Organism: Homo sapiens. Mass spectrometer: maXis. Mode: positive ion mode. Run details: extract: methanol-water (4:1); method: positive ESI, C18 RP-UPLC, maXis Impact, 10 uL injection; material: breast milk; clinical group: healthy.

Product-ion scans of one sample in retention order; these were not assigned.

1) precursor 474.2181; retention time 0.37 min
msms <- data.frame(mz = c(85.0277, 86.0963, 87.0994, 91.0388, 97.0274, 109.0333, 116.0335, 126.0591, 127.0395, 129.0595, 130.0491, 132.0742, 132.1007, 133.0651, 133.1036, 134.1126, 145.0508, 163.0597, 221.0168, 262.0182, 280.0887, 294.1052),
  intensity = c(1, 27, 2, 3, 5, 1, 1, 1, 4, 1, 2, 2, 100, 1, 3, 2, 8, 11, 4, 1, 1, 2))

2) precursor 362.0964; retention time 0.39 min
msms <- data.frame(mz = c(97.0278, 109.0254, 127.0410, 145.0498, 158.9957, 161.0131, 177.0049, 182.0317, 189.0056, 191.0377, 200.0409, 201.0067, 207.0172, 219.0183, 237.0258, 261.0293, 263.0589, 272.0656, 279.0403, 305.0873, 321.0487, 347.0955),
  intensity = c(20, 14, 26, 52, 22, 15, 22, 60, 19, 100, 26, 28, 18, 19, 26, 65, 20, 17, 70, 17, 31, 17))

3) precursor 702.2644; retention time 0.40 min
msms <- data.frame(mz = c(97.0284, 127.0387, 145.0488, 163.0594, 164.0629, 200.0411, 263.0575, 272.0655, 281.0702, 321.0456, 325.1111, 326.1182, 332.0849, 343.1233, 344.0822, 353.0906, 354.0964, 360.1551, 362.0966, 363.0957, 364.0861, 365.1053),
  intensity = c(2, 4, 17, 54, 2, 1, 3, 7, 8, 2, 23, 3, 2, 8, 3, 15, 1, 1, 100, 7, 2, 16))

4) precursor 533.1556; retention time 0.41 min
msms <- data.frame(mz = c(97.0266, 170.9938, 182.0333, 191.0375, 200.0435, 251.0569, 254.0563, 261.0287, 263.0608, 272.0643, 273.0666, 279.0396, 281.0711, 302.0728, 321.0494, 332.0897, 344.0884, 353.0914, 362.0961, 363.0590, 363.0989, 381.0731),
  intensity = c(3, 3, 22, 43, 26, 4, 3, 9, 27, 45, 5, 14, 21, 3, 20, 7, 9, 42, 100, 6, 9, 5))

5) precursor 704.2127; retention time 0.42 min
msms <- data.frame(mz = c(145.0495, 163.0591, 204.0866, 272.0652, 281.0693, 325.1125, 343.1213, 353.0916, 362.0970, 363.0977, 365.1054, 366.1092),
  intensity = c(3, 10, 1, 2, 1, 4, 1, 3, 26, 2, 100, 6))

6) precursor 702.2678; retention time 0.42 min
msms <- data.frame(mz = c(85.0283, 91.0385, 127.0387, 145.0489, 163.0595, 164.0612, 181.0685, 182.0318, 191.0392, 263.0605, 272.0652, 281.0709, 321.0507, 325.1126, 326.1166, 332.0866, 343.1237, 344.0878, 353.0915, 362.0965, 363.0994, 365.1065),
  intensity = c(1, 4, 4, 16, 44, 2, 2, 1, 2, 2, 6, 7, 2, 18, 2, 1, 6, 4, 14, 100, 7, 14))

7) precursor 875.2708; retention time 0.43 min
msms <- data.frame(mz = c(281.0697, 353.0916, 362.0963, 363.0994, 364.0926, 533.1551, 533.6552, 534.1534),
  intensity = c(2, 4, 100, 11, 3, 10, 4, 3))

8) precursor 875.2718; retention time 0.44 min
msms <- data.frame(mz = c(272.0639, 281.0718, 353.0911, 362.0969, 363.0973, 364.0904, 533.1547, 533.6591, 534.1569),
  intensity = c(1, 1, 4, 100, 10, 2, 11, 5, 2))

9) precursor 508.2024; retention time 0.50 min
msms <- data.frame(mz = c(103.0555, 120.0797, 121.0834, 129.0511, 131.0478, 132.0530, 138.0522, 145.0510, 149.0587, 163.0573, 166.0856, 167.0896, 186.0736, 200.0410, 365.1108),
  intensity = c(3, 100, 11, 1, 3, 1, 1, 3, 4, 6, 64, 4, 1, 2, 7))

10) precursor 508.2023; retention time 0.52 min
msms <- data.frame(mz = c(85.0492, 92.0405, 97.0309, 103.0538, 107.0478, 120.0794, 120.1108, 121.0838, 131.0495, 138.0544, 145.0493, 149.0572, 163.0607, 166.0862, 167.0870, 204.0891, 255.0369, 279.0447, 347.0915, 349.1235, 349.9718, 365.1092),
  intensity = c(2, 1, 1, 4, 1, 100, 3, 8, 4, 2, 3, 4, 2, 49, 7, 4, 1, 1, 1, 1, 1, 13))

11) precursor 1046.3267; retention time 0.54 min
msms <- data.frame(mz = c(163.0603, 204.0861, 281.0753, 325.1125, 343.1286, 360.1501, 362.0969, 363.0982, 364.0920, 365.1048, 366.1049, 366.1336, 533.1543, 533.6572, 534.1497, 534.6606, 535.6526, 704.2147, 704.7165, 705.7213),
  intensity = c(5, 2, 2, 7, 4, 3, 100, 8, 2, 14, 1, 2, 41, 16, 4, 2, 1, 2, 2, 1))

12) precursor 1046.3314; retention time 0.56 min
msms <- data.frame(mz = c(163.0608, 184.0730, 325.1128, 343.1213, 344.1208, 353.0972, 360.1465, 362.0969, 363.1001, 364.0927, 365.1051, 366.1105, 533.1537, 533.6559, 534.1581, 534.6567, 535.1512, 702.2234, 704.2095),
  intensity = c(8, 1, 8, 5, 2, 2, 2, 100, 12, 4, 22, 2, 48, 21, 6, 4, 2, 1, 2))

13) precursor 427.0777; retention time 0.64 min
msms <- data.frame(mz = c(123.0372, 159.0000, 170.9967, 177.0053, 185.0137, 189.0057, 191.0346, 201.0065, 219.0163, 237.0224, 241.0116, 251.0549, 261.0305, 263.0666, 279.0369, 280.0414, 281.0342, 297.0490, 321.0525, 332.0708, 353.0875, 365.1033),
  intensity = c(9, 9, 24, 13, 11, 8, 7, 11, 20, 14, 6, 9, 47, 9, 100, 14, 12, 7, 8, 6, 12, 8))

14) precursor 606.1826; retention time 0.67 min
msms <- data.frame(mz = c(182.0305, 191.0367, 200.0431, 263.0636, 264.0703, 265.0718, 272.0613, 273.0672, 276.9954, 279.0470, 281.0692, 321.0458, 323.0823, 332.0823, 344.1003, 353.0916, 362.0963, 363.0880, 364.0969, 365.1162, 384.0365, 435.1245),
  intensity = c(6, 11, 3, 8, 11, 4, 12, 4, 3, 4, 9, 5, 3, 7, 5, 17, 100, 3, 3, 5, 3, 7))

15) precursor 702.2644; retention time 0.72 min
msms <- data.frame(mz = c(91.0374, 127.0386, 145.0481, 163.0599, 164.0646, 191.0371, 200.0409, 204.0916, 261.0238, 263.0582, 272.0642, 273.0667, 281.0666, 321.0470, 325.1127, 326.1205, 343.1253, 344.0825, 353.0914, 362.0969, 363.0999, 365.1051),
  intensity = c(3, 2, 9, 24, 2, 2, 2, 2, 2, 4, 4, 2, 5, 3, 10, 2, 5, 5, 14, 100, 4, 15))

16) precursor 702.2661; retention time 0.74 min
msms <- data.frame(mz = c(91.0390, 97.0257, 145.0474, 163.0598, 164.0596, 181.0695, 263.0590, 272.0622, 279.0349, 281.0714, 321.0550, 323.0827, 325.1121, 326.1151, 332.0809, 343.1232, 344.0898, 353.0901, 354.0969, 362.0957, 363.0970, 365.1035),
  intensity = c(5, 2, 18, 22, 2, 2, 5, 5, 3, 6, 3, 2, 8, 4, 2, 6, 4, 17, 2, 100, 4, 17))

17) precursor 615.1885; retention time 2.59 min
msms <- data.frame(mz = c(233.0331, 247.0832, 279.1036, 301.0743, 302.0685, 303.0715, 337.1041, 338.1098, 339.1041, 349.0142, 371.0727, 375.2454, 393.0511, 397.4872, 402.0504, 412.0076, 446.0514, 485.1998, 495.4039, 507.5683, 508.4708, 595.1090),
  intensity = c(2, 3, 3, 14, 2, 2, 100, 11, 3, 2, 2, 2, 2, 2, 2, 2, 3, 2, 3, 2, 2, 2))

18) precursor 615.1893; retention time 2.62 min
msms <- data.frame(mz = c(126.9797, 156.0230, 204.0421, 213.0068, 279.0894, 286.9746, 301.0699, 302.0654, 315.1366, 320.0949, 337.1037, 338.1082, 369.8897, 383.0377, 392.8650, 393.0168, 397.1792, 406.3383, 414.9801, 418.9311, 447.9746, 503.9615),
  intensity = c(3, 4, 4, 3, 5, 3, 15, 4, 4, 4, 100, 17, 3, 4, 3, 3, 4, 4, 4, 3, 4, 3))

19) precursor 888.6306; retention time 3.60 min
msms <- data.frame(mz = c(120.0791, 129.1004, 183.1454, 189.1225, 211.1439, 215.0636, 219.1152, 241.1385, 286.1741, 287.1782, 477.1963, 562.0532, 603.7114, 644.0086, 651.5735, 725.5964, 808.5714, 824.2678, 831.3870, 859.7735, 870.6049, 874.0988),
  intensity = c(12, 9, 31, 21, 49, 7, 10, 7, 100, 18, 7, 8, 7, 9, 7, 6, 10, 10, 8, 8, 7, 8))

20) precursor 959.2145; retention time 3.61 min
msms <- data.frame(mz = c(86.0956, 183.1491, 211.1434, 284.1499, 286.1764, 287.1800, 337.1057, 401.2418, 513.7714, 514.7661, 622.0331, 788.1276, 800.8770, 802.0333, 830.1237, 858.4199, 858.6552, 858.8980, 859.3922, 864.1575, 888.4253, 931.4279),
  intensity = c(4, 17, 15, 5, 100, 13, 4, 6, 5, 4, 6, 6, 7, 4, 4, 6, 6, 7, 8, 5, 6, 4))

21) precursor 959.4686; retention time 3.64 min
msms <- data.frame(mz = c(86.0942, 171.1111, 183.1469, 184.1510, 188.1454, 189.1239, 211.1445, 212.1452, 286.1745, 287.1781, 385.2473, 666.6268, 830.3868, 830.6433, 858.3908, 858.6525, 858.9075, 859.1608, 859.3991, 863.1426, 887.9282, 888.6967),
  intensity = c(3, 4, 16, 4, 3, 10, 26, 3, 100, 11, 6, 2, 3, 4, 6, 5, 5, 3, 3, 3, 3, 2))

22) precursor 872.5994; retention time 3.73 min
msms <- data.frame(mz = c(84.0434, 157.1318, 183.1471, 184.1568, 189.1250, 211.1476, 213.1480, 227.0671, 237.1339, 244.0946, 254.1637, 286.1754, 287.1800, 313.1855, 357.1761, 571.3160, 627.2906, 714.3820, 815.4179, 824.4288, 843.4253, 858.4495),
  intensity = c(6, 39, 37, 5, 15, 23, 7, 6, 6, 9, 7, 100, 17, 6, 6, 5, 5, 6, 6, 7, 8, 7))

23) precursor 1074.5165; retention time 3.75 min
msms <- data.frame(mz = c(141.1002, 183.1492, 211.1449, 212.1457, 244.0880, 246.1127, 286.1760, 287.1817, 386.2497, 551.7722, 618.2442, 622.0306, 644.0152, 775.3425, 845.7144, 868.7274, 875.0947, 896.4034, 939.7795, 941.1300, 979.4685, 1074.5026),
  intensity = c(5, 35, 20, 6, 5, 4, 100, 31, 4, 5, 4, 4, 5, 5, 6, 5, 4, 6, 8, 6, 16, 4))

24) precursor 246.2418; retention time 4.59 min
msms <- data.frame(mz = c(102.0871, 107.0837, 124.0859, 132.0555, 149.0127, 151.9703, 160.0847, 167.0205, 177.0011, 188.8924, 214.0911, 228.2325, 246.2410),
  intensity = c(12, 6, 6, 4, 5, 6, 5, 9, 4, 7, 5, 30, 100))

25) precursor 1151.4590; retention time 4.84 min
msms <- data.frame(mz = c(136.0755, 183.1468, 211.1443, 217.1308, 226.1184, 244.1671, 268.1654, 340.1611, 344.1916, 367.2335, 410.2375, 437.2166, 453.2460, 465.2103, 473.2393, 566.3315, 584.3079, 584.8080, 677.3848, 682.3657, 788.4354, 889.5472),
  intensity = c(21, 36, 54, 22, 100, 27, 22, 34, 38, 26, 47, 30, 26, 36, 34, 32, 46, 31, 23, 33, 22, 27))

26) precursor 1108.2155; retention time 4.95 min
msms <- data.frame(mz = c(110.0700, 129.1017, 198.1201, 212.1051, 217.1348, 226.1185, 227.1236, 228.1320, 310.1379, 325.2244, 327.1638, 328.1436, 339.1865, 345.1771, 408.2738, 436.2537, 437.2612, 555.3186, 697.3642, 780.4229, 780.4916, 1089.2388),
  intensity = c(12, 10, 18, 12, 11, 54, 13, 10, 13, 9, 10, 9, 9, 100, 9, 40, 13, 13, 11, 27, 9, 11))

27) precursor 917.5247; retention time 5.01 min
msms <- data.frame(mz = c(129.0996, 169.1332, 183.1486, 197.1310, 209.0908, 211.1434, 217.1321, 226.1189, 227.1201, 245.1279, 294.1822, 323.1748, 327.1657, 339.2090, 354.1756, 436.2581, 507.2184, 511.2867, 598.3001, 624.3734, 697.3726, 873.5507),
  intensity = c(21, 14, 52, 15, 15, 58, 19, 100, 19, 16, 16, 27, 19, 22, 26, 30, 22, 22, 17, 32, 21, 14))

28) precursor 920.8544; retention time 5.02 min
msms <- data.frame(mz = c(110.0700, 115.0845, 129.1025, 183.1480, 198.1248, 199.1059, 211.1435, 217.1321, 226.1185, 226.1530, 268.1661, 323.1711, 325.1853, 327.1665, 339.2020, 354.1751, 436.2562, 507.2237, 511.2812, 598.3056, 624.3667, 889.5388),
  intensity = c(12, 14, 15, 35, 12, 11, 52, 15, 100, 12, 11, 21, 14, 16, 13, 23, 23, 14, 20, 13, 15, 11))

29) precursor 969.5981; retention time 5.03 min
msms <- data.frame(mz = c(129.1013, 183.1480, 198.1281, 211.1420, 217.1318, 226.1179, 280.1648, 323.1710, 324.1719, 327.1649, 334.1848, 339.2021, 354.1742, 388.1625, 436.2477, 437.2493, 507.2214, 511.2885, 598.3027, 624.3720, 729.4105, 862.4839),
  intensity = c(20, 73, 29, 72, 20, 100, 22, 33, 19, 20, 17, 18, 29, 18, 19, 18, 16, 21, 22, 37, 22, 19))

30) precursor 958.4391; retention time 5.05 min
msms <- data.frame(mz = c(115.0847, 183.1485, 197.1291, 198.1214, 211.1433, 226.1195, 227.1195, 233.1271, 309.1578, 318.1413, 323.1723, 324.2219, 339.2001, 340.1619, 354.1851, 410.2434, 474.2372, 500.2810, 507.2189, 578.2997, 629.3228, 862.4909),
  intensity = c(41, 45, 18, 30, 63, 100, 20, 16, 15, 15, 37, 16, 19, 16, 27, 17, 17, 23, 17, 15, 16, 21))

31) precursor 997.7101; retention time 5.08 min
msms <- data.frame(mz = c(110.0695, 115.0855, 169.1325, 183.1503, 198.1237, 211.1429, 212.1463, 217.1337, 226.1179, 233.1301, 268.1647, 282.1812, 323.1702, 327.1609, 354.1833, 436.2520, 453.2535, 487.2782, 533.3075, 598.3000, 624.3688, 640.3804),
  intensity = c(17, 25, 13, 42, 14, 41, 12, 16, 100, 14, 12, 13, 12, 14, 13, 15, 13, 13, 12, 18, 23, 12))

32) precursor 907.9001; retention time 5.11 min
msms <- data.frame(mz = c(110.0720, 120.0807, 136.0742, 183.1480, 198.1235, 211.1426, 217.1320, 226.1186, 226.1497, 227.1168, 245.1322, 309.1531, 324.2289, 339.2076, 354.1760, 355.1796, 410.2399, 436.2486, 511.2814, 566.3231, 578.2993, 697.3679),
  intensity = c(18, 32, 28, 39, 49, 77, 22, 100, 31, 24, 20, 23, 21, 24, 21, 18, 18, 26, 20, 20, 22, 19))

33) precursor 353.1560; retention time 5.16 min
msms <- data.frame(mz = c(149.0088, 153.0061, 158.9254, 167.0257, 219.0846, 263.0031, 267.1156, 275.1723, 282.9373, 292.0399, 292.8976, 309.0405, 321.2215, 353.1572),
  intensity = c(8, 6, 5, 5, 9, 6, 6, 6, 5, 5, 5, 5, 6, 100))

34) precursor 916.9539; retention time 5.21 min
msms <- data.frame(mz = c(110.0703, 129.1008, 183.1492, 197.1281, 198.1242, 211.1437, 217.1315, 226.1180, 226.1478, 227.1207, 233.1273, 268.1277, 323.1730, 327.1641, 354.1771, 436.2541, 453.2429, 511.2859, 583.8377, 598.2972, 624.3742, 640.3782),
  intensity = c(20, 21, 46, 16, 19, 41, 22, 100, 17, 15, 14, 18, 38, 15, 25, 23, 14, 15, 14, 20, 15, 14))

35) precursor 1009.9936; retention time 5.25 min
msms <- data.frame(mz = c(84.0429, 115.0846, 136.0746, 183.1453, 198.1250, 211.1447, 226.1184, 226.1547, 240.0945, 245.1282, 310.1512, 323.1686, 354.1818, 381.2130, 421.2933, 436.2636, 453.2773, 507.2183, 553.3279, 713.4119, 729.4090, 729.4502),
  intensity = c(13, 13, 17, 36, 13, 50, 100, 15, 15, 20, 16, 30, 13, 14, 13, 18, 14, 26, 16, 15, 14, 13))

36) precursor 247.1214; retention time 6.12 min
msms <- data.frame(mz = c(94.8962, 105.0362, 110.9767, 123.1061, 129.9880, 149.0123, 149.1133, 149.9433, 161.0178, 171.0333, 173.0139, 176.1080, 193.0779, 203.8904, 207.0996, 211.0986, 211.1419, 213.0704, 229.1095, 230.1204, 245.0982, 247.1194),
  intensity = c(12, 9, 11, 11, 8, 10, 11, 9, 10, 9, 10, 11, 9, 8, 8, 18, 9, 10, 45, 11, 8, 100))

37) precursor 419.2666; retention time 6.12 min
msms <- data.frame(mz = c(211.0995, 229.1108, 229.1430, 231.1142, 247.1221, 248.1267, 249.1227, 265.1317, 265.2205, 266.1351, 267.1332, 283.1426, 284.1583, 288.1502, 321.0982, 383.2398, 401.2593, 419.2639),
  intensity = c(16, 15, 1, 1, 58, 4, 2, 100, 1, 11, 2, 12, 1, 1, 1, 2, 3, 5))

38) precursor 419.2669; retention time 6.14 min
msms <- data.frame(mz = c(107.0845, 121.0190, 185.9251, 211.0998, 212.0992, 229.1114, 230.1124, 232.9545, 247.0343, 247.1213, 248.1256, 265.1308, 266.1355, 267.1268, 273.1438, 283.1427, 284.1439, 309.9368, 321.0797, 347.0287, 401.2543, 419.2607),
  intensity = c(1, 1, 1, 16, 3, 18, 1, 1, 1, 77, 6, 100, 13, 2, 2, 9, 3, 1, 2, 1, 2, 4))

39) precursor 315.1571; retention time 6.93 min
msms <- data.frame(mz = c(91.0573, 105.0332, 149.0584, 161.0070, 178.9818, 189.0046, 219.1773, 229.0618, 239.1299, 240.1446, 257.1421, 271.1021, 274.1173, 275.1517, 276.1558, 277.1858, 286.0312, 291.1217, 293.1639, 294.1685, 309.1363, 311.1720),
  intensity = c(5, 4, 9, 3, 5, 6, 5, 3, 22, 5, 21, 13, 3, 100, 7, 8, 4, 7, 29, 7, 7, 6))

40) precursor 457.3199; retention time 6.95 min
msms <- data.frame(mz = c(239.1307, 240.1331, 257.1428, 258.1457, 275.1532, 276.1570, 277.1582, 277.1854, 278.1906, 293.1630, 294.1662, 311.1740, 312.1732),
  intensity = c(13, 2, 21, 3, 100, 15, 2, 5, 1, 38, 4, 5, 1))

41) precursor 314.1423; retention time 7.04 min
msms <- data.frame(mz = c(105.0330, 116.9701, 137.1368, 142.9986, 149.0373, 149.0592, 150.9729, 151.0769, 153.0161, 228.1135, 239.1289, 253.0803, 255.1117, 257.1401, 271.0979, 275.1531, 276.1560, 293.1631, 294.1661, 298.1626, 311.1780, 312.1808),
  intensity = c(17, 9, 7, 7, 7, 21, 7, 7, 7, 7, 13, 10, 8, 26, 9, 100, 8, 44, 12, 10, 10, 8))

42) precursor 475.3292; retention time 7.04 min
msms <- data.frame(mz = c(101.0569, 227.1352, 239.1331, 257.1425, 275.1516, 275.3078, 276.1551, 293.1651, 294.1637, 295.1595, 298.1628, 299.1561, 311.1765, 312.1844, 314.3212, 335.1470, 344.9604, 355.1509, 372.2256, 393.0576, 431.2630, 457.3094),
  intensity = c(3, 2, 3, 29, 100, 3, 10, 42, 5, 3, 4, 2, 6, 3, 2, 2, 3, 4, 2, 2, 3, 3))

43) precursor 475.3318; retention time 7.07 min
msms <- data.frame(mz = c(107.0873, 163.0733, 175.9747, 231.1323, 238.0727, 239.1342, 240.1369, 249.0188, 257.1411, 258.1447, 275.1518, 276.1575, 277.1572, 293.1629, 294.1728, 305.0660, 311.1779, 318.1494, 332.9232, 349.1881, 457.3259, 475.3290),
  intensity = c(3, 2, 4, 3, 3, 8, 3, 3, 22, 4, 100, 10, 6, 35, 4, 3, 4, 3, 4, 2, 3, 5))

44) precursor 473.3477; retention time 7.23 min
msms <- data.frame(mz = c(95.0850, 112.0264, 130.9993, 149.0135, 167.0233, 180.1060, 211.2076, 217.1275, 218.1282, 223.0484, 267.1622, 285.1740, 286.2516, 303.1833, 304.1872, 321.1968, 322.2271, 322.7235, 359.2126, 360.2091, 377.2204, 473.3520),
  intensity = c(16, 29, 19, 25, 40, 11, 13, 59, 10, 83, 19, 29, 10, 100, 25, 40, 47, 24, 81, 13, 52, 14))

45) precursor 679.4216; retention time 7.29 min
msms <- data.frame(mz = c(184.0709, 223.0402, 267.1669, 285.1736, 286.1758, 303.1853, 321.1937, 322.1978, 339.2158, 341.1959, 343.2286, 359.2079, 360.2178, 377.1782, 378.2226, 388.0884, 395.1866, 551.4002, 569.4246, 588.4297, 622.0369, 677.4109),
  intensity = c(54, 7, 8, 29, 8, 100, 29, 13, 12, 19, 12, 33, 19, 8, 11, 7, 8, 10, 23, 8, 7, 7))

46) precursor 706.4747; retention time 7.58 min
msms <- data.frame(mz = c(184.0724, 205.1022, 226.1136, 229.0597, 291.2331, 292.2348, 298.1919, 306.0136, 356.1950, 382.1584, 388.2053, 389.0552, 394.7464, 399.2999, 399.8104, 409.0472, 419.2123, 439.4729, 464.9901, 471.7071, 527.0867, 570.3660),
  intensity = c(100, 6, 9, 5, 8, 8, 5, 6, 6, 6, 6, 5, 5, 5, 6, 5, 5, 8, 6, 5, 6, 5))

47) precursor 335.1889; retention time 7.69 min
msms <- data.frame(mz = c(146.9913, 149.0076, 153.9920, 157.0126, 158.9968, 165.0031, 167.0148, 169.0097, 170.9939, 174.9879, 177.0194, 189.0062, 191.0009, 194.9932, 213.0370, 245.1062, 317.1798, 318.1852, 329.1260, 330.1275, 333.1519, 335.1901),
  intensity = c(13, 9, 14, 8, 13, 13, 8, 9, 10, 11, 13, 26, 13, 9, 8, 8, 100, 11, 8, 9, 16, 99))

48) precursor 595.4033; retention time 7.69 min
msms <- data.frame(mz = c(301.2018, 302.2065, 317.1785, 317.3501, 318.1819, 319.1775, 319.2050, 335.1889, 336.1939, 337.1988, 339.1757, 353.2012, 358.2032),
  intensity = c(1, 2, 89, 1, 17, 2, 2, 100, 22, 3, 2, 5, 2))

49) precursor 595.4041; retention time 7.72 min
msms <- data.frame(mz = c(154.1232, 157.0234, 272.9953, 275.8752, 280.1669, 301.2018, 317.1786, 318.1822, 319.2098, 323.1955, 329.2068, 335.1895, 335.2641, 336.1917, 337.1893, 337.2344, 344.1750, 353.2003, 358.2092, 406.0517, 504.3714, 506.3530),
  intensity = c(1, 1, 1, 1, 1, 5, 71, 20, 1, 2, 1, 100, 1, 16, 3, 2, 2, 3, 1, 1, 1, 2))

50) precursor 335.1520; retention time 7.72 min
msms <- data.frame(mz = c(105.0705, 140.9784, 149.0071, 153.9911, 157.0154, 159.0027, 165.0151, 167.0060, 170.9948, 173.0051, 174.9916, 176.9892, 177.0200, 189.0087, 191.0369, 201.0057, 261.1139, 281.1056, 283.1103, 317.1791, 318.1824, 333.1550),
  intensity = c(11, 9, 10, 13, 17, 12, 11, 10, 10, 12, 16, 19, 16, 15, 9, 10, 9, 10, 13, 100, 19, 9))

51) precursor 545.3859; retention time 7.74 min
msms <- data.frame(mz = c(109.1047, 135.1175, 184.0769, 189.0076, 217.0494, 237.0373, 248.1081, 261.9663, 264.0788, 312.0954, 317.1797, 317.3126, 318.1820, 319.2042, 323.1978, 335.1886, 336.1948, 337.1931, 354.2006, 368.6844, 385.2038, 528.4790),
  intensity = c(3, 2, 2, 2, 2, 2, 2, 2, 2, 2, 65, 2, 11, 3, 2, 100, 23, 5, 4, 3, 2, 2))

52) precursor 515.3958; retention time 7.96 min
msms <- data.frame(mz = c(109.1053, 112.0279, 121.0296, 131.0002, 149.0117, 167.0233, 222.1360, 223.0506, 231.1415, 233.1407, 295.1918, 313.2037, 313.2710, 331.2148, 332.2212, 349.2213, 350.2594, 350.7593, 351.2573, 387.2435, 405.2545, 406.2614),
  intensity = c(9, 14, 11, 23, 24, 29, 8, 57, 65, 7, 21, 45, 18, 100, 12, 15, 65, 32, 12, 59, 16, 8))

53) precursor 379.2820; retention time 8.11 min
msms <- data.frame(mz = c(124.9889, 141.0068, 145.0434, 153.9898, 156.9938, 157.0201, 158.9953, 169.0156, 174.9887, 189.0006, 192.0036, 195.0617, 197.0094, 225.0392, 231.0280, 239.0542, 335.1479, 336.1742, 337.1661, 337.2000, 352.1682, 379.2810),
  intensity = c(8, 8, 8, 7, 7, 11, 7, 8, 14, 16, 8, 11, 8, 7, 9, 7, 10, 9, 8, 13, 11, 100))

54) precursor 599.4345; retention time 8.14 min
msms <- data.frame(mz = c(181.0525, 184.0593, 200.0823, 319.1956, 320.1976, 321.2246, 323.7904, 337.2049, 337.2849, 338.2078, 339.2084, 339.2238, 341.2082, 355.2192, 356.2158, 365.1438),
  intensity = c(2, 1, 1, 29, 6, 1, 1, 100, 1, 19, 3, 3, 2, 19, 3, 1))

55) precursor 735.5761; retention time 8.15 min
msms <- data.frame(mz = c(86.0937, 124.9984, 161.1323, 174.9935, 184.0737, 185.0747, 337.1687, 337.2023, 340.3682, 341.2980, 361.1738, 365.1120, 375.2215, 377.2645, 379.2832, 380.2862, 381.2911, 406.2922, 427.3224, 435.8154, 521.4572, 659.7715),
  intensity = c(3, 3, 3, 5, 64, 6, 4, 5, 3, 3, 5, 4, 6, 3, 100, 27, 4, 4, 4, 3, 3, 3))

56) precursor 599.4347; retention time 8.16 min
msms <- data.frame(mz = c(125.0900, 258.2473, 265.1513, 319.1936, 319.2909, 320.1912, 321.2296, 337.2057, 338.2063, 339.2102, 340.2317, 343.8415, 355.2151, 356.2232, 357.2239, 480.2530),
  intensity = c(1, 1, 1, 27, 1, 2, 4, 100, 15, 3, 1, 1, 24, 4, 2, 1))

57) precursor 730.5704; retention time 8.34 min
msms <- data.frame(mz = c(104.1065, 168.0910, 181.0512, 184.0721, 185.0738, 193.1608, 213.0447, 307.2994, 333.9295, 339.2894, 340.2949, 350.7526, 363.1845, 364.2562, 367.3195, 368.3279, 417.3159, 587.5359, 591.8550, 624.0385, 668.4399, 671.3054),
  intensity = c(3, 3, 3, 100, 9, 3, 3, 4, 3, 16, 4, 4, 3, 3, 20, 5, 3, 6, 3, 3, 4, 3))

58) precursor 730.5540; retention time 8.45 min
msms <- data.frame(mz = c(97.0649, 184.0723, 185.0721, 261.2542, 294.3229, 338.2762, 339.2928, 340.2916, 365.1126, 367.3195, 367.4301, 368.3231, 379.1578, 392.2912, 393.2948, 404.0396, 434.2641, 457.9642, 544.4965, 588.4983, 589.5649, 637.0674),
  intensity = c(2, 100, 4, 2, 3, 2, 10, 5, 2, 12, 2, 4, 2, 3, 2, 2, 2, 2, 2, 2, 2, 2))

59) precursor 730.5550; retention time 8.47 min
msms <- data.frame(mz = c(121.1189, 135.0090, 184.0730, 185.0778, 187.1270, 209.2204, 247.2397, 266.2839, 294.3197, 308.3024, 338.2712, 339.2901, 367.3228, 368.3163, 392.3021, 393.3614, 405.8135, 587.4988, 589.5522, 668.4791, 668.9113, 669.5161),
  intensity = c(2, 3, 100, 6, 2, 2, 3, 2, 2, 3, 3, 17, 12, 2, 4, 2, 3, 2, 4, 3, 2, 2))

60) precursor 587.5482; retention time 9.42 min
msms <- data.frame(mz = c(107.0929, 121.0475, 176.9716, 225.0149, 266.9938, 416.1531, 522.8277, 558.0173, 587.5541),
  intensity = c(5, 8, 6, 5, 5, 6, 5, 11, 100))
